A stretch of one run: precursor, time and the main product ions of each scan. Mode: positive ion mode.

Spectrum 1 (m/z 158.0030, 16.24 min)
| m/z | rel. int. |
|---|---|
| 125.003 | 999 |
| 97.008 | 398 |
| 106.992 | 281 |
| 55.935 | 188 |
| 78.998 | 124 |
| 146.961 | 115 |
| 128.951 | 102 |
| 153.956 | 68 |
| 72.938 | 53 |
| 135.945 | 52 |
| 125.961 | 38 |
| 90.948 | 36 |
| 112.112 | 34 |
| 148.019 | 29 |
| 88.969 | 26 |
| 111.969 | 23 |
| 107.951 | 22 |

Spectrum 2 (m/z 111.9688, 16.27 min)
| m/z | rel. int. |
|---|---|
| 89.003 | 999 |
| 98.008 | 908 |
| 70.943 | 179 |
| 88.005 | 135 |
| 97.010 | 114 |
| 88.953 | 78 |
| 107.013 | 71 |
| 77.013 | 26 |
| 70.958 | 26 |
| 111.969 | 24 |
| 84.081 | 24 |
| 79.997 | 22 |

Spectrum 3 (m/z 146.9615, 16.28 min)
| m/z | rel. int. |
|---|---|
| 123.965 | 999 |
| 64.928 | 254 |
| 72.082 | 118 |
| 58.066 | 45 |
| 91.055 | 42 |
| 105.954 | 41 |
| 116.070 | 29 |
| 105.071 | 22 |
| 119.069 | 21 |

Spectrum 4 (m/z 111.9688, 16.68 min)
| m/z | rel. int. |
|---|---|
| 89.003 | 999 |
| 98.008 | 891 |
| 70.943 | 238 |
| 88.005 | 116 |
| 88.953 | 110 |
| 97.010 | 104 |
| 107.013 | 56 |
| 111.969 | 34 |
| 79.997 | 33 |
| 84.081 | 32 |
| 106.963 | 28 |
| 68.050 | 21 |

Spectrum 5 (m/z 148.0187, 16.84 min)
| m/z | rel. int. |
|---|---|
| 148.019 | 999 |
| 97.008 | 893 |
| 138.034 | 832 |
| 130.029 | 398 |
| 120.081 | 371 |
| 92.050 | 346 |
| 124.055 | 307 |
| 69.066 | 300 |

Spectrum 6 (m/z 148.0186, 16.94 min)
| m/z | rel. int. |
|---|---|
| 148.019 | 999 |
| 97.008 | 940 |
| 138.034 | 708 |
| 69.065 | 327 |
| 130.029 | 319 |

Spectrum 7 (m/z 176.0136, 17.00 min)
| m/z | rel. int. |
|---|---|
| 125.003 | 999 |
| 97.008 | 316 |
| 106.992 | 286 |
| 146.961 | 206 |
| 158.003 | 197 |
| 176.014 | 193 |
| 128.951 | 161 |
| 55.935 | 133 |
| 135.946 | 90 |
| 153.956 | 85 |
| 78.998 | 82 |
| 125.961 | 46 |
| 88.969 | 46 |
| 72.938 | 37 |
| 148.018 | 35 |
| 158.961 | 32 |
| 90.948 | 31 |
| 130.065 | 29 |
| 107.951 | 28 |
| 166.029 | 22 |

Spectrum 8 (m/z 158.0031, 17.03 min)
| m/z | rel. int. |
|---|---|
| 125.003 | 999 |
| 97.008 | 402 |
| 106.992 | 282 |
| 55.935 | 159 |
| 78.998 | 124 |
| 128.951 | 93 |
| 146.961 | 90 |
| 153.956 | 57 |
| 135.945 | 56 |
| 111.969 | 52 |
| 72.938 | 40 |
| 70.943 | 34 |
| 90.948 | 33 |
| 129.979 | 31 |
| 125.961 | 30 |
| 88.969 | 24 |
| 107.951 | 22 |

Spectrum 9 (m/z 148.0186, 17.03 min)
| m/z | rel. int. |
|---|---|
| 97.008 | 999 |
| 148.019 | 811 |
| 138.034 | 528 |
| 130.028 | 483 |
| 130.008 | 430 |
| 69.066 | 401 |
| 92.050 | 389 |
| 120.081 | 386 |

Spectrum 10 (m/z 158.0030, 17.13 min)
| m/z | rel. int. |
|---|---|
| 125.003 | 999 |
| 97.008 | 425 |
| 106.992 | 266 |
| 55.935 | 168 |
| 78.998 | 126 |
| 146.961 | 100 |
| 128.951 | 97 |
| 153.956 | 68 |
| 135.945 | 56 |
| 111.969 | 52 |
| 72.938 | 50 |
| 90.948 | 39 |
| 70.943 | 35 |
| 125.961 | 35 |
| 129.979 | 33 |
| 88.969 | 26 |
| 107.951 | 21 |

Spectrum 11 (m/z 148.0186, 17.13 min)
| m/z | rel. int. |
|---|---|
| 148.019 | 999 |
| 138.034 | 634 |
| 97.008 | 632 |
| 69.065 | 409 |
| 120.045 | 383 |
| 130.028 | 379 |
| 130.086 | 329 |
| 93.896 | 297 |
| 105.070 | 291 |
| 120.024 | 289 |
| 56.944 | 261 |
| 90.911 | 246 |

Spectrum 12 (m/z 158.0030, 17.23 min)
| m/z | rel. int. |
|---|---|
| 125.003 | 999 |
| 97.008 | 405 |
| 106.992 | 267 |
| 55.935 | 155 |
| 78.998 | 113 |
| 146.961 | 95 |
| 128.951 | 85 |
| 153.956 | 62 |
| 111.969 | 54 |
| 135.945 | 53 |
| 72.938 | 49 |
| 70.943 | 37 |
| 129.979 | 36 |
| 90.948 | 30 |
| 125.961 | 26 |
| 88.969 | 21 |

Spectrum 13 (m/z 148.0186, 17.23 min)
| m/z | rel. int. |
|---|---|
| 148.019 | 999 |
| 97.008 | 975 |
| 120.045 | 726 |
| 138.035 | 693 |
| 92.050 | 421 |
| 69.066 | 372 |
| 138.999 | 299 |

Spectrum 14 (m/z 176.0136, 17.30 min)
| m/z | rel. int. |
|---|---|
| 125.003 | 999 |
| 97.008 | 303 |
| 106.992 | 288 |
| 146.961 | 207 |
| 176.013 | 187 |
| 128.951 | 165 |
| 158.003 | 165 |
| 55.935 | 144 |
| 153.956 | 108 |
| 78.998 | 93 |
| 135.945 | 77 |
| 125.961 | 44 |
| 88.969 | 43 |
| 90.948 | 42 |
| 72.938 | 42 |
| 130.065 | 36 |
| 158.961 | 30 |
| 148.018 | 30 |
| 107.951 | 22 |

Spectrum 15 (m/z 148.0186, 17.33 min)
| m/z | rel. int. |
|---|---|
| 97.008 | 999 |
| 148.019 | 934 |
| 130.029 | 640 |
| 92.050 | 545 |
| 120.024 | 369 |
| 130.087 | 340 |
| 120.045 | 315 |

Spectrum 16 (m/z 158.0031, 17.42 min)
| m/z | rel. int. |
|---|---|
| 125.003 | 999 |
| 97.008 | 413 |
| 106.992 | 275 |
| 55.935 | 153 |
| 78.998 | 126 |
| 146.961 | 95 |
| 128.951 | 86 |
| 153.956 | 64 |
| 111.969 | 47 |
| 135.945 | 47 |
| 70.943 | 36 |
| 72.938 | 34 |
| 90.948 | 32 |
| 125.961 | 31 |
| 129.979 | 31 |
| 88.969 | 30 |

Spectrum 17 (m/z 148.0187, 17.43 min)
| m/z | rel. int. |
|---|---|
| 148.018 | 999 |
| 97.008 | 861 |
| 130.029 | 432 |
| 138.034 | 430 |
| 120.056 | 317 |

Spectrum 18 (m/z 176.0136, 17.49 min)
| m/z | rel. int. |
|---|---|
| 125.003 | 999 |
| 97.008 | 315 |
| 106.992 | 311 |
| 158.003 | 190 |
| 146.961 | 186 |
| 176.013 | 177 |
| 55.935 | 155 |
| 128.951 | 154 |
| 153.956 | 101 |
| 78.998 | 89 |
| 135.945 | 75 |
| 125.961 | 50 |
| 88.969 | 43 |
| 130.065 | 41 |
| 148.018 | 39 |
| 158.961 | 33 |
| 107.951 | 31 |
| 90.948 | 31 |
| 72.938 | 30 |

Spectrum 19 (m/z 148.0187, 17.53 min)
| m/z | rel. int. |
|---|---|
| 148.019 | 999 |
| 97.008 | 860 |
| 130.029 | 668 |
| 130.086 | 584 |
| 120.045 | 529 |
| 138.034 | 511 |
| 92.050 | 416 |
| 96.952 | 378 |
| 60.975 | 359 |

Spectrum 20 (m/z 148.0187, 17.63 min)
| m/z | rel. int. |
|---|---|
| 97.008 | 999 |
| 148.019 | 986 |
| 138.035 | 527 |
| 130.086 | 451 |
| 120.045 | 410 |
| 92.050 | 392 |
| 130.029 | 359 |

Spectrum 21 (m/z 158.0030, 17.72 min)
| m/z | rel. int. |
|---|---|
| 125.003 | 999 |
| 97.008 | 400 |
| 106.992 | 301 |
| 55.935 | 135 |
| 78.998 | 131 |
| 146.961 | 85 |
| 128.951 | 80 |
| 153.956 | 58 |
| 135.945 | 43 |
| 111.969 | 42 |
| 72.938 | 35 |
| 70.943 | 25 |
| 129.979 | 25 |
| 125.961 | 21 |

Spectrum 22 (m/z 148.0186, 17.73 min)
| m/z | rel. int. |
|---|---|
| 148.019 | 999 |
| 97.008 | 900 |
| 138.034 | 577 |
| 130.029 | 525 |
| 69.067 | 519 |
| 120.044 | 468 |
| 120.024 | 393 |
| 92.960 | 375 |
| 50.062 | 365 |
| 130.087 | 363 |

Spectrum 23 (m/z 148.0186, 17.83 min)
| m/z | rel. int. |
|---|---|
| 148.019 | 999 |
| 97.008 | 924 |
| 130.029 | 751 |
| 120.045 | 641 |
| 69.068 | 562 |
| 138.034 | 526 |
| 92.050 | 458 |
| 120.024 | 458 |
| 96.950 | 446 |
| 120.081 | 399 |
| 67.092 | 324 |

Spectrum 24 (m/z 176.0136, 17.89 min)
| m/z | rel. int. |
|---|---|
| 125.003 | 999 |
| 97.008 | 317 |
| 106.992 | 279 |
| 158.003 | 189 |
| 146.961 | 186 |
| 176.013 | 185 |
| 128.951 | 154 |
| 55.935 | 126 |
| 78.998 | 88 |
| 135.945 | 82 |
| 153.956 | 70 |
| 125.961 | 44 |
| 130.065 | 38 |
| 88.969 | 38 |
| 72.938 | 32 |
| 90.948 | 29 |
| 158.961 | 28 |
| 148.018 | 27 |
| 107.951 | 26 |

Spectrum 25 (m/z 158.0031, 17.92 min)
| m/z | rel. int. |
|---|---|
| 125.003 | 999 |
| 97.008 | 407 |
| 106.992 | 280 |
| 55.935 | 128 |
| 78.998 | 115 |
| 146.961 | 79 |
| 128.951 | 73 |
| 153.956 | 44 |
| 111.969 | 36 |
| 135.946 | 34 |
| 72.938 | 31 |
| 125.961 | 24 |
| 70.943 | 24 |
| 90.948 | 24 |
| 129.979 | 21 |

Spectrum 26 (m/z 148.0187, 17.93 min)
| m/z | rel. int. |
|---|---|
| 97.008 | 999 |
| 130.029 | 476 |
| 92.050 | 444 |
| 96.947 | 428 |
| 120.024 | 417 |
| 120.045 | 356 |

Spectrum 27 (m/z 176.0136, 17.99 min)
| m/z | rel. int. |
|---|---|
| 125.003 | 999 |
| 97.008 | 302 |
| 106.992 | 279 |
| 176.013 | 187 |
| 146.961 | 184 |
| 158.003 | 184 |
| 128.951 | 167 |
| 55.935 | 119 |
| 153.956 | 100 |
| 135.945 | 76 |
| 78.998 | 71 |
| 125.961 | 41 |
| 130.065 | 40 |
| 88.969 | 38 |
| 148.018 | 34 |
| 72.938 | 32 |
| 158.961 | 28 |
| 90.948 | 27 |

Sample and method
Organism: Homo sapiens
Study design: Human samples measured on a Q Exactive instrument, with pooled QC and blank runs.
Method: Q Exactive
Dataset: data grenoble-08-06-2020-blabla
Tags: chu
